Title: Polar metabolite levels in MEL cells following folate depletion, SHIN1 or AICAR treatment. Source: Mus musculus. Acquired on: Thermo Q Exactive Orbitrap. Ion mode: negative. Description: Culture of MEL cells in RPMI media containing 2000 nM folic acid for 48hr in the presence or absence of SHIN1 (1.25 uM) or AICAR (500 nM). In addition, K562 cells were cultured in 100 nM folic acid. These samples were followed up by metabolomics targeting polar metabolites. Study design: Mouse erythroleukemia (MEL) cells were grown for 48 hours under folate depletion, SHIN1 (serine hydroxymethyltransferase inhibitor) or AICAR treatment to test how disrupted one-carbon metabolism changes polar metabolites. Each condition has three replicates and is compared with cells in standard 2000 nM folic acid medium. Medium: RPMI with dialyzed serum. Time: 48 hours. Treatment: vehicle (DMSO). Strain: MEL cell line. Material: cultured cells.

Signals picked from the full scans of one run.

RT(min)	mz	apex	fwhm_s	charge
8.96	183.041	6.0e4	18	-
8.96	263.021	5.9e4	14	-
9.00	281.057	8.5e5	16	-
9.00	273.072	7.6e5	14	1
9.00	135.024	4.9e5	7	-
9.00	135.035	4.3e5	14	-
9.00	330.027	2.9e5	11	-
9.00	294.069	1.8e5	14	-
9.00	135.037	1.6e5	9	-
9.00	337.058	1.5e5	14	-
9.00	191.036	1.3e5	9	-
9.00	135.039	9.2e4	23	-
9.00	299.020	8.8e4	16	-
9.00	116.959	8.2e4	41	-
9.00	215.115	7.5e4	9	-
9.00	193.035	6.5e4	11	-
9.04	353.053	8.4e5	18	1
9.04	228.998	5.4e5	16	-
9.04	300.016	4.2e5	16	-
9.04	365.053	3.5e5	16	-
9.04	378.097	3.1e5	11	-
9.04	235.045	2.9e5	27	-
9.04	269.014	2.5e5	14	-
9.04	381.084	2.2e5	14	-
9.04	352.057	2.0e5	20	-
9.04	352.069	1.8e5	25	-
9.04	245.041	1.8e5	11	-
9.04	165.048	1.5e5	9	-
9.04	383.063	1.3e5	11	-
9.04	322.058	1.2e5	30	-
9.04	185.009	1.0e5	36	-
9.04	112.040	9.4e4	41	-
9.04	221.030	8.6e4	25	-
9.04	112.988	8.0e4	20	-
9.04	124.040	7.1e4	30	-
9.04	115.040	6.5e4	23	-
9.08	351.074	5.8e5	25	-
9.08	262.056	4.4e5	14	-
9.08	331.071	4.1e5	34	-
9.08	435.078	3.9e5	16	1
9.08	305.051	3.0e5	16	-
9.08	192.051	2.6e5	11	-
9.08	223.045	2.2e5	14	-
9.08	287.040	2.1e5	23	-
9.08	377.072	2.1e5	14	-
9.08	177.040	2.0e5	18	-
9.08	265.056	1.9e5	16	-
9.08	371.046	1.8e5	16	-
9.08	323.078	1.8e5	27	-
9.08	374.114	1.8e5	14	-
9.08	103.999	1.7e5	39	-
9.08	275.088	1.6e5	16	-
9.08	171.041	1.6e5	16	-
9.08	351.038	1.5e5	16	-
9.08	288.072	1.4e5	25	-
9.08	124.988	1.4e5	41	-
9.08	353.036	1.2e5	16	-
9.08	346.991	1.2e5	9	-
9.08	336.074	1.1e5	9	-
9.08	146.075	1.1e5	11	-
9.08	335.061	1.0e5	16	-
9.08	334.058	9.6e4	25	-
9.08	191.068	9.5e4	11	-
9.08	284.040	8.8e4	14	-
9.08	347.073	8.2e4	11	-
9.08	199.025	7.7e4	30	-
9.08	395.063	7.5e4	9	-
9.08	171.030	7.5e4	16	-
9.08	357.029	7.5e4	14	-
9.08	127.040	7.3e4	11	-
9.08	182.993	7.2e4	16	-
9.08	462.105	7.1e4	14	-
9.08	258.061	6.8e4	20	-
9.08	112.999	6.7e4	21	-
9.08	101.035	6.5e4	11	-
9.08	174.004	6.5e4	11	-
9.08	216.051	6.4e4	36	-
9.08	349.022	6.2e4	9	-
9.12	289.056	5.7e5	14	-
9.12	203.019	3.8e5	16	-
9.12	321.027	3.7e5	16	-
9.12	207.002	3.2e5	11	-
9.12	209.030	3.2e5	30	-
9.12	293.032	2.4e5	34	-
9.12	349.088	1.9e5	14	-
9.12	302.051	1.4e5	20	-
9.12	389.053	1.2e5	14	-
9.12	204.999	1.1e5	21	-
9.12	135.971	1.1e5	21	-
9.12	317.015	9.8e4	23	-
9.12	317.062	9.0e4	30	-
9.12	321.045	8.3e4	14	-
9.12	117.030	7.3e4	16	-
9.12	163.061	6.7e4	14	-
9.12	331.030	6.4e4	11	-
9.12	287.051	6.0e4	14	-
9.15	288.036	7.3e5	14	-
9.15	245.030	5.0e5	21	1
9.15	318.046	4.4e5	9	-
9.15	437.020	1.7e5	14	-
9.15	189.004	1.7e5	23	-
9.15	235.057	1.6e5	11	-
9.15	316.981	1.6e5	14	-
9.15	487.084	1.6e5	14	-
9.15	393.030	1.6e5	9	-
9.15	111.020	1.2e5	30	-
9.15	377.046	1.1e5	9	-
9.15	334.991	1.1e5	11	-
9.15	333.046	1.0e5	14	-
9.15	148.033	8.9e4	25	-
9.15	334.078	8.8e4	23	-
9.15	277.056	8.3e4	30	-
9.15	99.020	8.1e4	11	-
9.15	257.041	8.0e4	16	-
9.15	320.030	7.8e4	16	-
9.15	379.033	7.5e4	21	-
9.15	112.004	7.1e4	14	-
9.15	329.051	6.7e4	9	-
9.15	336.057	6.3e4	14	-
9.15	144.975	6.2e4	11	-
9.15	155.046	6.1e4	9	-
9.19	199.036	3.9e5	16	-
9.19	274.020	2.7e5	14	-
9.19	172.025	1.7e5	16	-
9.19	161.045	1.5e5	36	-
9.19	396.078	1.4e5	16	-
9.19	303.035	1.2e5	14	-
9.19	154.947	1.1e5	34	-
9.19	246.061	1.1e5	16	-
9.19	316.068	1.1e5	16	-
9.19	362.072	9.4e4	14	-
9.19	295.048	8.9e4	21	-
9.19	139.015	8.9e4	11	-
9.19	363.057	8.4e4	11	-
9.19	232.924	8.2e4	14	-
9.19	290.051	7.2e4	25	-
9.19	230.030	6.7e4	23	-
9.19	405.067	6.7e4	11	-
9.19	261.941	6.1e4	9	-
9.23	291.035	7.7e5	25	1
9.23	167.043	6.7e5	11	-
9.23	130.998	5.6e5	39	-
9.23	121.029	3.4e5	16	-
9.23	277.037	3.3e5	27	-
9.23	250.056	2.9e5	11	-
9.23	168.043	1.9e5	11	-
9.23	205.035	1.9e5	16	-
9.23	361.052	1.8e5	9	1
9.23	204.014	1.5e5	25	-
9.23	188.020	1.5e5	23	-
9.23	212.020	1.3e5	14	-
9.23	349.059	1.3e5	21	-
9.23	289.067	1.2e5	11	-
9.23	194.009	1.1e5	11	-
9.23	339.057	1.1e5	18	-
9.23	198.954	1.1e5	16	-
9.23	263.040	1.1e5	30	-
9.23	272.041	1.0e5	18	-
9.23	126.019	1.0e5	39	-
9.23	383.046	9.5e4	16	-
9.23	319.078	9.3e4	14	-
9.23	249.061	9.3e4	16	-
9.23	184.025	8.6e4	30	-
9.23	149.009	8.4e4	21	-
9.23	151.999	7.8e4	11	-
9.23	258.025	6.3e4	14	-
9.27	337.041	6.7e5	14	1
9.27	311.061	4.5e5	11	-
9.27	364.052	1.9e5	16	-
9.27	355.051	1.8e5	14	-
9.27	325.041	1.6e5	14	-
9.27	119.035	1.5e5	23	-
9.27	146.059	1.3e5	9	-
9.27	109.040	1.3e5	14	-
9.27	247.093	1.0e5	11	-
9.27	264.072	9.3e4	11	-
9.27	313.077	8.2e4	9	-
9.31	318.051	9.2e5	11	-
9.31	217.046	8.2e5	11	-
9.31	218.066	6.9e5	11	-
9.31	124.007	3.9e5	14	-
9.31	385.062	2.6e5	16	-
9.31	129.038	1.5e5	11	-
9.31	73.569	1.5e5	11	-
9.31	73.568	1.3e5	11	-
9.31	365.036	1.3e5	11	-
9.31	333.027	1.2e5	18	-
9.31	684.087	9.9e4	9	-
9.31	534.094	8.9e4	14	-
9.31	195.051	7.3e4	9	-
9.34	317.032	5.8e5	52	-
9.34	121.040	5.2e5	18	-
9.34	409.099	1.8e5	23	-
9.34	316.036	1.7e5	16	-
9.34	266.088	1.4e5	23	-
9.34	241.082	1.3e5	18	-
9.34	123.902	1.2e5	16	-
9.34	366.031	7.3e4	9	-
9.38	231.062	9.1e5	16	-
9.38	838.138	6.8e5	11	1
